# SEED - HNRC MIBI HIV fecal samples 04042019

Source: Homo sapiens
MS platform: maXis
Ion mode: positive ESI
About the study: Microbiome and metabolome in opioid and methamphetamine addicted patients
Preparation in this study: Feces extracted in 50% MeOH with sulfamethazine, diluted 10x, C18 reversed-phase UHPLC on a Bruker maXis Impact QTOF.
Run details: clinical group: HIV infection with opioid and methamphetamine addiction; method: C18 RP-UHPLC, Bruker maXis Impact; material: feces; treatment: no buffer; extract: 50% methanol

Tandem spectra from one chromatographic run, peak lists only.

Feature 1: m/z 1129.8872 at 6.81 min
359.2901 [100] 360.2935 [25] 341.2800 [14] 323.2703 [4] 361.2974 [4]
342.2827 [3] 195.1353 [3] 249.1821 [3] 149.1303 [3] 263.1972 [3]
245.2228 [3] 223.1661 [2] 209.1505 [2] 163.1461 [2] 177.1615 [2]
169.1197 [2]

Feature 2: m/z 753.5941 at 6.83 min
359.2900 [100] 360.2934 [30] 341.2796 [20] 195.1354 [12] 149.1306 [11]
323.2693 [11] 163.1459 [10] 249.1819 [10] 135.1149 [9] 177.1612 [9]
209.1519 [9] 263.1971 [8] 342.2840 [6] 245.2235 [5] 181.1199 [5]
223.1664 [5] 235.1659 [4] 361.2968 [4]

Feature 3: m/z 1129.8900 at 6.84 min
359.2901 [100] 360.2930 [26] 341.2798 [13] 323.2701 [5] 209.1508 [3]
361.2971 [3] 195.1357 [3] 342.2827 [3] 263.1975 [3] 245.2230 [3]
177.1608 [3] 223.1656 [2] 249.1808 [2] 149.1300 [2] 169.1194 [2]

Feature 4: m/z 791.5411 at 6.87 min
415.2473 [100] 433.2571 [95] 451.2674 [77] 791.5419 [67] 416.2504 [31]
434.2609 [21] 452.2734 [18] 397.2379 [16] 359.2941 [8] 435.2650 [5]
398.2424 [3] 399.2849 [3] 417.2537 [3] 755.5081 [3] 453.2664 [3]
437.2501 [2]

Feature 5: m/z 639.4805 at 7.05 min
339.2162 [100] 357.2272 [69] 321.2088 [33] 639.4756 [22] 340.2199 [18]
358.2310 [12] 322.2120 [11] 375.2387 [11] 346.2712 [4] 355.2226 [4]
337.2106 [4] 339.1583 [4] 148.0033 [3] 343.2132 [3] 359.2324 [3]

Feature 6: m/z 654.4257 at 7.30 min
412.2776 [100] 337.2484 [80] 413.2844 [36] 319.2383 [32] 209.1331 [15]
227.1425 [13] 430.2859 [11] 213.1597 [10] 338.2552 [9] 214.1630 [8]
159.1122 [8] 210.1315 [7] 225.1592 [7] 414.3018 [6] 187.1402 [5]
211.1453 [5] 320.2380 [5] 278.1699 [5]

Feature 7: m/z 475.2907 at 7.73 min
251.0438 [100] 363.1673 [97] 307.1068 [86] 364.1713 [20] 308.1097 [16]
419.2268 [12] 252.0436 [7] 147.1138 [6] 309.1159 [5]

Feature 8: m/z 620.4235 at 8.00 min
540.0003 [100] 477.9854 [34] 558.0101 [29] 393.9678 [21] 475.9901 [20]
455.9827 [18] 413.9731 [18] 414.2961 [14] 331.9521 [14] 415.9671 [12]
351.9567 [11] 541.0031 [10] 415.2987 [7] 478.9828 [7] 290.9232 [7]
269.9316 [6] 321.2548 [6] 457.9810 [6]

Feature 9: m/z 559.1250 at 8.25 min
559.1252 [100] 559.3846 [5]

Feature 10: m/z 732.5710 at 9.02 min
414.2966 [100] 415.3039 [25] 339.2672 [16] 321.2567 [6] 416.2963 [5]
215.1767 [4] 184.8880 [4] 229.1529 [4] 340.2706 [4] 306.2035 [4]
161.1344 [3] 177.1264 [3] 184.0720 [3] 147.1151 [3] 414.2463 [3]
201.1647 [3] 318.2057 [3] 280.1887 [3]

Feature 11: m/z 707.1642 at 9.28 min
707.1646 [100] 357.0731 [4] 184.8875 [3] 355.0752 [3]

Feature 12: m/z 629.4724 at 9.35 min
629.4700 [100] 613.4805 [8] 627.4626 [8] 184.8880 [5]

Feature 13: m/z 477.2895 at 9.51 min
253.0405 [100] 309.1041 [57] 365.1649 [35] 254.0450 [19] 147.1158 [13]
184.8881 [11] 310.1059 [10] 307.1057 [9] 366.1595 [7] 461.2626 [7]
91.0539 [7] 475.3287 [5]

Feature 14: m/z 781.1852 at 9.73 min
781.1852 [100] 355.0684 [8] 357.0667 [5] 429.3333 [4] 373.0940 [4]
285.8130 [4] 779.4838 [4] 224.0652 [4] 427.3014 [3] 430.0887 [3]

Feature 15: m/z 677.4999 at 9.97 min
677.5045 [100] 435.2798 [17] 590.4722 [9] 536.5336 [4] 284.8224 [3]
436.2849 [3] 216.9214 [3] 538.5112 [3] 90.9748 [3] 342.7662 [2]

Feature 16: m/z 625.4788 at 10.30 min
622.0249 [100] 623.0287 [29] 625.4783 [15] 540.0025 [14] 477.9865 [6]
558.0150 [3] 475.9926 [3] 393.9688 [3] 541.0062 [3] 455.9878 [3]
331.9538 [2] 623.4608 [2] 413.9737 [2]

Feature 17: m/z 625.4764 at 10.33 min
622.0261 [100] 623.0284 [30] 540.0041 [13] 625.4781 [13] 558.0120 [6]
477.9899 [5] 475.9883 [4] 541.0039 [4] 393.9678 [4] 455.9870 [3]
413.9746 [2]

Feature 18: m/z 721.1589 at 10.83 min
685.4321 [100] 721.1556 [61] 675.4915 [22] 686.4359 [14] 718.7173 [14]
676.4904 [11] 216.9233 [10] 226.9505 [8] 718.9728 [7] 719.2304 [7]
158.9634 [5]

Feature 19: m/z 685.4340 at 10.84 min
685.4335 [100] 562.5185 [1]

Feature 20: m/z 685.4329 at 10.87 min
685.4330 [100]

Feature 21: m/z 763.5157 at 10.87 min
101.0702 [100] 706.4684 [3] 102.0699 [3] 761.9713 [3] 761.5511 [2]

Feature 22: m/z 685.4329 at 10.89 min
685.4335 [100] 685.6990 [1]

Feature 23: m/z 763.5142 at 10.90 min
101.0700 [100] 226.9524 [6] 102.0727 [5] 761.7347 [4] 102.0893 [4]
216.9208 [4] 80.9475 [3] 761.4874 [3] 424.2676 [3] 721.9680 [3]

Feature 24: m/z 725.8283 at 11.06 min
725.8271 [100] 685.4347 [50] 686.4386 [27] 722.2104 [6] 706.4757 [5]
722.7193 [5] 687.4490 [3] 352.8943 [3] 226.9529 [3]

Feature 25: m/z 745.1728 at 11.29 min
745.1720 [100] 741.5032 [7] 726.1653 [4]

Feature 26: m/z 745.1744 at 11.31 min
745.1733 [100] 744.8420 [95] 745.5103 [77]

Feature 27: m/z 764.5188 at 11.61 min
764.5203 [100] 762.2547 [12] 761.9927 [6] 760.8487 [4] 762.5027 [3]
762.7505 [3]

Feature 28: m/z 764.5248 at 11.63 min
764.5226 [100] 761.9998 [8] 762.2580 [7] 762.5093 [5] 762.9955 [4]
762.7499 [3] 744.8416 [3]

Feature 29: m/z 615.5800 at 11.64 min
615.5775 [100] 615.4055 [3]

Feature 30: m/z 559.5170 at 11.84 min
559.5171 [100] 158.9612 [3]

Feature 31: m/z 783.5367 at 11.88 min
783.5367 [100] 780.5250 [6] 781.1962 [4] 779.8443 [4]

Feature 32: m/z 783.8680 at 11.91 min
783.8719 [100] 780.5165 [4] 781.1780 [4]
